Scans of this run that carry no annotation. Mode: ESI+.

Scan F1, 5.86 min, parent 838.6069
[184.071, 1162];[780.550, 10000];[838.605, 1995]

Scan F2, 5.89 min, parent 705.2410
[184.074, 10000];[185.076, 2878];[186.077, 966]

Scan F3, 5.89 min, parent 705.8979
[184.074, 10000];[185.077, 3995];[186.078, 1781];[687.568, 523]

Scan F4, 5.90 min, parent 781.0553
[184.074, 10000]

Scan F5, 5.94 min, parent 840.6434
[184.073, 1149];[782.565, 10000]

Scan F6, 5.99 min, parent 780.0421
[184.073, 10000];[596.469, 489];[720.461, 505]

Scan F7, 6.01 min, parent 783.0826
[125.000, 422];[184.074, 10000];[185.076, 481]

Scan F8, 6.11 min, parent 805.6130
[184.073, 3389];[600.513, 162];[621.490, 144];[622.488, 512];[745.470, 158];[746.476, 604];[769.479, 161];[782.534, 154];[782.578, 320];[787.591, 163];[805.617, 10000]

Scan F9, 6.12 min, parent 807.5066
[125.000, 683];[184.074, 10000];[185.076, 4035];[804.980, 2244]

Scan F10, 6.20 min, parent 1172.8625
[184.073, 608];[758.567, 1393];[780.547, 544];[782.566, 10000];[783.567, 610];[804.547, 1085];[805.552, 545];[806.565, 1051]

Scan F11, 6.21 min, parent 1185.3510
[184.073, 811];[758.561, 533];[782.567, 10000];[783.568, 2196];[804.550, 1000];[805.555, 832];[806.568, 5693];[807.574, 761];[1185.335, 2073]

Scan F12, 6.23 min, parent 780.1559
[184.073, 4756];[185.076, 739];[758.567, 7153];[759.570, 10000];[760.572, 5596]

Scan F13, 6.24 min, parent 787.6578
[184.073, 5004];[185.075, 1502];[186.077, 1452];[187.080, 580];[758.564, 7889];[759.573, 415];[782.564, 10000]

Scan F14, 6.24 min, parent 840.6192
[184.073, 1255];[782.565, 10000];[840.610, 1791]

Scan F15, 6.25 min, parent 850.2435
[207.029, 258];[223.063, 586];[266.999, 589];[281.051, 627];[297.082, 581];[341.016, 1064];[355.068, 4333];[371.103, 3118];[415.044, 215];[429.085, 1543];[445.120, 2515];[503.090, 295];[519.126, 390];[577.117, 373];[790.592, 237];[815.210, 1307];[850.248, 10000]

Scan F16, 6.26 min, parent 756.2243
[184.074, 10000]

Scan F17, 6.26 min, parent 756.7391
[125.000, 515];[184.073, 10000];[185.076, 1048];[738.590, 616]

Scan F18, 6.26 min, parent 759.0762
[86.098, 543];[125.000, 1249];[184.073, 10000];[184.962, 577];[185.075, 1372];[496.339, 429];[756.132, 775]

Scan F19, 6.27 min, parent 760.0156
[86.098, 425];[125.000, 1133];[184.073, 10000];[184.962, 579];[185.075, 3873];[186.077, 462];[757.134, 1200]

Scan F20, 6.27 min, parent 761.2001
[125.000, 439];[184.073, 10000];[185.076, 3612];[186.078, 2007]

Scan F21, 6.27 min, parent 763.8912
[184.072, 1789];[185.074, 886];[186.076, 1163];[187.080, 459];[579.527, 3073];[623.500, 10000]

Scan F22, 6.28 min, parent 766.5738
[184.073, 3071];[581.538, 852];[625.508, 2510];[758.566, 10000];[766.568, 9048]

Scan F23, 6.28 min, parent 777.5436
[184.074, 270];[419.253, 106];[478.266, 67];[478.325, 964];[479.334, 77];[490.286, 65];[502.328, 1429];[503.339, 69];[509.296, 71];[521.301, 95];[575.501, 486];[576.495, 162];[637.418, 222];[640.272, 114];[649.416, 518];[664.261, 169];[664.285, 74];[737.441, 226];[758.561, 385];[759.554, 140];[759.594, 97];[760.588, 93];[761.577, 137];[772.505, 75];[775.028, 100];[777.539, 10000]

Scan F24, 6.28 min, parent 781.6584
[184.073, 10000];[598.486, 1707];[721.475, 521];[722.475, 2071];[758.568, 1329];[759.579, 563];[760.576, 459];[761.575, 465]

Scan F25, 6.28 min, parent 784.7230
[125.000, 517];[184.073, 10000];[185.076, 4412];[186.077, 1901];[782.052, 1235]

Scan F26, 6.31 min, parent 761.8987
[184.073, 10000];[185.076, 5042];[186.077, 3863];[187.079, 558];[759.130, 666]

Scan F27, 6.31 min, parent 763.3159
[184.073, 10000];[185.075, 5054];[186.077, 6650];[187.079, 2486];[188.083, 566];[704.488, 731];[759.575, 648];[760.567, 723];[761.569, 1001]

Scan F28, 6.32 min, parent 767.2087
[184.073, 1866];[758.563, 10000];[759.568, 2053]

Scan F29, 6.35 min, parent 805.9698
[184.073, 7417];[185.076, 503];[758.566, 558];[759.572, 607];[783.572, 446];[784.582, 9150];[785.585, 10000];[786.587, 2380]

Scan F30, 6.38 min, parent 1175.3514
[184.073, 1224];[758.567, 7588];[759.572, 1360];[782.566, 1549];[783.570, 737];[784.582, 10000];[785.584, 2012];[806.564, 481];[807.570, 519];[808.583, 6758];[809.585, 1231];[1175.349, 1447]

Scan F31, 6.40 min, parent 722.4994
[184.075, 403];[359.256, 2998];[361.271, 332];[362.240, 265];[364.261, 1356];[482.258, 347];[581.491, 891];[722.510, 10000]

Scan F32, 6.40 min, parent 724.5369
[335.259, 671];[337.274, 4831];[388.259, 2343];[460.279, 419];[583.505, 10000]

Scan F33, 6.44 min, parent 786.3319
[125.000, 470];[184.074, 10000];[185.076, 4595];[186.078, 1800];[784.063, 999]

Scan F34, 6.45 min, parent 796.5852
[184.073, 2291];[579.531, 229];[580.535, 1633];[779.559, 337];[784.578, 306];[785.583, 241];[796.579, 10000]

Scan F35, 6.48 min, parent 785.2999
[125.000, 786];[184.073, 10000];[185.076, 3418];[783.065, 1514]

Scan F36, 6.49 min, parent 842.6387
[184.074, 1121];[784.583, 10000];[842.636, 2238]

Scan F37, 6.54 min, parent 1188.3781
[184.072, 977];[766.571, 1272];[767.574, 614];[772.581, 1320];[773.584, 1208];[774.588, 400];[784.581, 10000];[785.584, 3555];[786.585, 815];[792.588, 566];[806.560, 445];[807.573, 594];[808.581, 4172];[809.581, 931];[810.598, 582]

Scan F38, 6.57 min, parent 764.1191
[184.074, 1230];[579.531, 10000];[623.507, 852];[705.478, 1402];[736.578, 431];[737.582, 646];[742.575, 930];[743.576, 747];[744.587, 455]

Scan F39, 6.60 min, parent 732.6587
[184.074, 10000];[185.077, 2103];[714.596, 581]

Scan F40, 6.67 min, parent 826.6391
[184.074, 1625];[766.591, 762];[768.586, 10000];[826.634, 6089]

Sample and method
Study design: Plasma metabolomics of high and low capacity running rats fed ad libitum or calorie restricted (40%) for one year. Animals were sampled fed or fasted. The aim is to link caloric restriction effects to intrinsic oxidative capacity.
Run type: pooled QC
Method: reversed phase LC-QTOF
Dataset: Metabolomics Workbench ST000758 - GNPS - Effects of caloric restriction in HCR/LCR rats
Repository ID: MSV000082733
